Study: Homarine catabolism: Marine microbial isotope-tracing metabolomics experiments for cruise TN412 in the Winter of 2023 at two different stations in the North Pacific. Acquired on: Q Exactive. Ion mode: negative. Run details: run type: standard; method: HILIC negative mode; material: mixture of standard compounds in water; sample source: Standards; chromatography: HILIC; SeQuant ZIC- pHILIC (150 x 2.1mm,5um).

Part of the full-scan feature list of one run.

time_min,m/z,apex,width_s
15.24,194.930,1.1e5,17
15.24,210.908,7.3e4,20
15.24,252.921,5.5e4,20
15.24,61.027,5.3e4,10
15.24,268.899,4.0e4,15
15.26,151.039,5.7e4,5
15.26,234.923,3.9e4,9
15.27,80.964,4.1e5,79
15.27,135.970,4.1e4,19
15.29,81.045,2.5e5,27
15.29,108.019,1.6e5,23
15.31,174.078,4.0e4,20
15.31,72.992,3.9e4,15
15.32,138.937,4.5e4,20
15.34,210.059,8.1e4,54
15.34,117.091,5.8e4,68
15.34,94.003,5.3e4,7
15.34,174.940,4.2e4,11
15.35,112.998,4.9e4,22
15.37,212.132,3.7e4,66
15.38,122.071,3.9e4,9
15.40,72.008,4.3e4,27
15.41,157.011,4.8e4,12
15.41,208.949,4.1e4,7
15.41,169.051,3.9e4,32
15.43,88.987,5.6e4,17
15.43,94.040,4.2e4,26
15.45,76.969,1.8e5,139
15.45,134.046,4.5e4,6
15.45,101.034,3.5e4,40
15.46,61.002,2.0e5,8
15.46,71.013,4.8e4,10
15.46,196.062,4.0e4,11
15.46,126.030,3.8e4,13
15.46,212.017,3.5e4,48
15.48,136.051,4.0e5,22
15.48,61.017,2.9e5,6
15.48,124.050,1.9e5,6
15.48,125.035,1.3e5,20
15.48,178.061,6.7e4,18
15.48,117.045,6.1e4,7
15.48,172.957,5.1e4,8
15.48,159.030,4.9e4,18
15.48,225.089,4.9e4,20
15.48,100.003,4.1e4,15
15.48,199.062,3.8e4,16
15.49,104.024,6.2e4,6
15.49,179.057,4.5e4,12
15.49,158.035,4.2e4,42
15.51,176.082,4.5e4,15
15.51,131.043,3.8e4,8
15.51,169.097,3.5e4,13
15.54,99.925,3.7e4,24
15.57,124.050,1.8e5,5
15.57,79.029,6.0e4,5
15.57,165.041,4.5e4,29
15.57,155.035,3.5e4,7
15.58,200.057,3.9e4,7
15.58,190.918,3.9e4,20
15.65,61.115,1.8e5,21
15.65,146.024,3.5e4,12
15.68,124.050,1.9e5,6
15.71,61.004,5.4e4,23
15.71,253.903,3.7e4,7
15.72,61.001,3.7e5,8
15.72,133.051,3.3e5,21
15.72,171.067,3.0e5,21
15.72,124.050,2.0e5,6
15.72,110.043,1.1e5,14
15.72,119.060,9.3e4,17
15.72,107.037,7.2e4,15
15.72,203.093,7.2e4,32
15.72,158.071,6.8e4,25
15.72,188.057,6.7e4,14
15.72,162.078,6.6e4,8
15.72,156.056,6.2e4,103
15.72,147.055,5.3e4,50
15.72,212.235,5.3e4,11
15.72,154.061,5.3e4,11
15.72,95.060,4.8e4,15
15.72,196.062,4.8e4,39
15.72,169.051,4.8e4,15
15.72,143.035,4.6e4,39
15.72,230.105,4.4e4,14
15.72,135.019,4.2e4,15
15.72,149.054,4.0e4,10
15.72,151.039,4.0e4,50
15.72,255.100,3.8e4,11
15.72,126.030,3.6e4,10
15.76,166.965,1.4e5,13
15.76,239.105,4.2e4,26
15.76,122.071,3.8e4,11
15.77,61.027,9.5e4,17
15.79,132.019,4.7e4,17
15.80,93.972,6.8e4,13
15.82,146.071,1.4e5,18
15.82,96.056,1.1e5,34
15.82,173.082,1.1e5,21
15.82,133.059,8.3e4,64
15.82,79.029,7.2e4,14
15.82,100.003,5.9e4,17
15.82,204.089,5.3e4,16
15.82,228.089,5.2e4,27
15.82,214.933,4.9e4,67
15.82,97.003,3.9e4,16
15.82,118.003,3.8e4,10
15.82,93.045,3.6e4,13
15.83,72.992,5.6e4,11
15.83,151.062,4.6e4,21
15.83,176.057,3.7e4,7
15.83,84.044,3.7e4,15
15.86,211.912,6.3e4,20
15.86,172.051,4.0e4,14
15.90,61.017,4.0e5,8
15.90,61.115,1.7e5,7
15.90,87.019,5.5e4,90
15.90,191.019,4.2e4,13
15.90,238.949,3.6e4,9
16.00,98.966,6.0e4,65
16.00,180.957,5.5e4,63
16.00,174.974,3.6e4,25
16.02,207.953,5.2e4,38
16.02,176.082,4.0e4,10
16.04,105.045,4.1e5,7
16.04,120.056,3.7e5,15
16.04,118.040,3.3e5,60
16.04,124.050,2.2e5,20
16.04,119.024,1.5e5,57
16.04,89.013,1.3e5,52
16.04,162.030,4.1e4,9
16.04,164.939,3.8e4,20
16.05,119.035,3.8e4,18
16.05,112.050,3.6e4,7
16.07,88.003,5.0e4,5
16.07,148.062,3.9e4,14
16.07,172.051,3.5e4,6
16.08,172.976,1.1e5,220
16.08,61.003,9.1e4,23
16.08,102.055,8.5e4,14
16.08,159.030,4.6e4,28
16.08,125.071,3.6e4,7
16.10,240.871,7.1e4,13
16.10,236.870,3.9e4,13
16.11,61.017,3.7e5,10
16.11,89.023,5.1e4,96
16.11,80.916,5.0e4,86
16.11,190.918,3.9e4,21
16.13,115.029,6.2e4,15
16.13,239.871,3.6e4,9
16.16,237.871,6.8e4,9
16.17,190.073,9.8e4,19
16.17,238.870,6.6e4,16
16.17,234.872,6.1e4,5
16.17,242.873,4.4e4,8
16.17,115.050,3.8e4,20
16.21,135.019,3.7e4,21
16.24,96.044,3.7e4,10
16.25,61.002,2.6e5,6
16.25,91.021,1.6e5,222
16.25,212.017,3.9e4,13
16.27,61.036,8.2e4,33
16.27,84.044,3.8e4,8
16.28,134.035,3.8e5,47
16.28,125.035,1.7e5,48
16.28,61.115,1.5e5,9
16.28,99.019,1.5e5,20
16.28,214.081,1.1e5,10
16.28,164.046,1.0e5,20
16.28,114.018,1.0e5,65
16.28,135.055,9.3e4,21
16.28,72.992,5.0e4,50
16.28,239.105,3.8e4,7
16.30,161.046,1.1e5,40
16.30,160.062,8.1e4,22
16.30,61.027,7.8e4,20
16.30,164.082,7.5e4,20
16.30,161.082,7.5e4,51
16.30,149.035,4.5e4,19
16.30,176.082,4.1e4,23
16.30,164.939,4.0e4,10
16.36,76.987,1.7e5,6
16.36,191.093,6.0e4,73
16.36,107.037,5.5e4,11
16.36,172.051,4.2e4,10
16.38,186.078,2.1e5,57
16.39,61.027,6.9e4,11
16.39,122.071,3.7e4,69
16.42,82.040,4.0e5,58
16.42,110.035,3.1e5,57
16.42,107.024,3.1e5,58
16.42,157.051,2.8e5,100
16.42,65.997,2.8e5,26
16.42,108.019,2.6e5,20
16.42,124.050,2.4e5,12
16.42,93.008,2.4e5,39
16.42,187.062,1.3e5,36
16.42,84.019,1.2e5,5
16.42,94.003,1.0e5,8
16.42,134.071,1.0e5,57
16.42,135.030,8.6e4,12
16.42,98.035,8.4e4,39
16.42,193.072,8.1e4,11
16.42,165.077,7.9e4,59
16.42,201.078,7.5e4,30
16.42,108.038,7.0e4,44
16.42,138.030,6.9e4,30
16.42,180.077,4.5e4,30
16.42,177.041,4.2e4,14
16.42,162.030,3.9e4,5
16.42,176.046,3.9e4,17
16.42,131.043,3.9e4,11
16.44,188.057,7.0e4,21
16.44,158.046,7.0e4,19
16.44,185.083,6.9e4,18
16.44,150.030,6.9e4,25
16.44,72.008,6.9e4,38
16.44,135.067,6.7e4,34
16.44,183.067,6.3e4,28
16.44,151.062,5.7e4,14
16.44,146.054,5.2e4,41
16.44,165.041,5.1e4,12
16.44,143.035,4.6e4,23
16.44,115.014,4.5e4,30
16.44,108.044,3.8e4,22
16.44,146.024,3.7e4,10
16.45,97.003,3.9e4,18
16.47,61.115,1.6e5,16
16.47,94.029,1.1e5,49
16.47,142.040,6.5e4,52
16.47,205.073,6.1e4,18
16.47,93.045,6.1e4,24
16.47,119.035,4.6e4,26
16.47,185.046,3.9e4,11
16.49,198.078,1.2e5,39
16.49,148.062,5.5e4,10
16.49,271.901,3.7e4,10
16.52,61.027,8.2e4,10
16.52,138.019,5.6e4,58
16.52,190.918,3.8e4,44
16.52,212.132,3.5e4,23
16.53,184.062,7.0e4,10
16.55,135.944,1.3e5,36
16.56,124.050,2.4e5,8
16.56,100.039,7.8e4,89
16.56,204.088,5.5e4,65
16.56,129.030,4.2e4,18
16.58,134.035,4.1e5,33
16.58,123.055,3.2e5,79
16.58,95.024,3.1e5,47
16.58,175.062,2.8e5,37
16.58,86.024,2.6e5,60
16.58,149.046,2.0e5,20
16.58,98.024,2.0e5,65
16.58,138.066,1.8e5,44
16.58,160.051,1.7e5,57
16.58,67.029,1.6e5,8
16.58,111.019,1.5e5,37
16.58,152.046,1.4e5,6
16.58,172.062,1.4e5,35
16.58,113.034,1.2e5,21
16.58,166.061,1.0e5,19
16.58,139.050,9.5e4,42
16.58,104.024,9.2e4,14
16.58,174.066,9.2e4,10
16.58,140.046,9.2e4,39
16.58,84.008,7.5e4,128
16.58,127.050,7.3e4,6
16.58,179.057,7.0e4,40
16.58,117.020,7.0e4,21
16.58,188.954,6.2e4,31
16.58,174.078,6.1e4,7
16.58,137.046,5.8e4,32
16.58,151.050,5.4e4,48
16.58,154.061,5.3e4,34
16.58,169.051,5.2e4,62
16.58,199.062,5.0e4,16
16.58,116.034,4.4e4,27
16.58,173.977,4.1e4,40
16.58,137.054,4.1e4,28
16.58,93.019,3.8e4,11
16.58,239.105,3.5e4,11
16.59,146.035,1.2e5,19
16.61,124.050,1.8e5,6
16.63,147.030,5.1e4,33
16.64,115.075,1.7e5,143
16.67,78.918,3.7e4,51
16.69,80.964,3.6e5,109
16.69,69.008,2.1e5,10
16.69,76.987,1.9e5,4
16.69,177.077,1.6e5,58
16.69,96.056,1.2e5,38
16.69,61.036,8.0e4,19
16.69,123.019,7.9e4,40
16.69,112.039,5.6e4,36
16.69,94.040,5.2e4,49
16.69,176.046,4.9e4,27
16.69,126.030,4.1e4,19
16.70,71.013,5.0e4,32
16.72,73.016,4.2e4,6
16.72,134.894,3.6e4,33
16.73,61.003,1.7e5,6
16.73,149.054,3.9e4,21
16.75,61.017,2.6e5,8
16.75,135.944,1.3e5,10
16.75,133.040,1.2e5,62
16.75,61.115,1.2e5,8
16.75,187.144,7.6e4,18
16.75,143.035,4.2e4,32
16.76,105.045,4.1e5,25
16.76,90.009,2.5e5,39
16.76,121.040,2.1e5,78
16.76,162.066,2.1e5,55
16.76,116.024,1.4e5,19
16.76,144.056,1.4e5,91
16.76,137.035,1.3e5,50
16.76,96.008,9.5e4,59
16.76,61.027,7.5e4,20
16.76,178.061,7.2e4,10
16.76,117.018,6.9e4,24
16.76,210.078,6.4e4,25
16.76,61.005,6.0e4,14
16.76,158.035,5.0e4,12
16.76,172.051,4.8e4,18
16.76,149.035,4.2e4,25
16.76,164.939,3.7e4,16
16.78,121.051,3.8e5,53
16.78,130.040,3.6e5,55
16.78,107.043,2.8e5,79
16.78,124.051,2.8e5,8
16.78,150.066,2.8e5,80
16.78,159.067,2.6e5,59
16.78,111.055,2.4e5,18
16.78,97.040,2.1e5,52
16.78,147.067,2.1e5,58
16.78,189.078,1.6e5,58
16.78,108.056,1.2e5,34
16.78,173.046,1.1e5,40
16.78,76.003,1.0e5,4
16.78,120.019,8.3e4,18
16.78,228.089,6.6e4,16
16.78,225.089,6.0e4,6
16.78,191.057,5.9e4,24
16.78,154.061,5.6e4,13
16.78,162.078,5.3e4,33
16.78,117.045,5.2e4,58
16.78,193.073,5.0e4,16
16.78,176.082,4.9e4,18
16.78,200.057,4.8e4,17
16.78,211.073,4.5e4,11
16.78,159.030,4.4e4,23
16.78,155.035,4.4e4,17
16.78,239.105,3.9e4,7
16.78,199.073,3.6e4,9
16.78,199.062,3.5e4,17
16.80,101.034,5.6e4,10
16.80,80.916,4.3e4,30
16.81,202.073,1.1e5,15
16.81,110.024,5.8e4,59
16.81,89.023,4.5e4,16
16.83,87.019,4.1e4,19
16.83,212.236,3.7e4,10
16.84,128.071,1.0e5,18
16.84,214.933,5.3e4,27
16.86,61.115,1.5e5,7
16.86,95.060,5.6e4,9
16.89,249.146,7.7e4,18
16.90,130.040,3.1e5,10
16.92,118.926,5.8e4,31
16.93,169.097,3.6e4,7
16.95,61.001,3.7e5,69
16.96,91.021,1.3e5,212
16.96,543.953,5.5e4,19
16.98,61.017,3.3e5,6
16.98,76.990,3.1e5,423
16.98,61.005,4.3e4,10
16.98,212.239,3.5e4,9
17.01,194.905,1.4e5,88
17.01,193.073,3.8e4,7
17.01,157.011,3.7e4,23
17.03,98.024,2.2e5,19
17.03,138.066,1.7e5,3
17.03,216.089,8.5e4,65
17.03,61.027,7.0e4,27
17.03,151.061,5.9e4,5
17.03,165.041,5.4e4,5
17.03,94.040,5.3e4,3
17.04,61.001,3.0e5,5
17.04,151.039,3.6e4,17
17.06,117.928,1.7e5,84
17.07,61.115,1.4e5,5
17.07,134.960,5.7e4,17
17.09,112.998,4.3e4,107
17.12,61.036,6.1e4,20
17.12,212.132,3.8e4,34
17.14,61.017,4.0e5,15
17.14,212.235,3.8e4,15
17.17,99.925,6.1e4,104
17.18,237.124,3.6e4,20
17.20,200.094,4.4e4,17
17.21,109.941,4.7e4,57
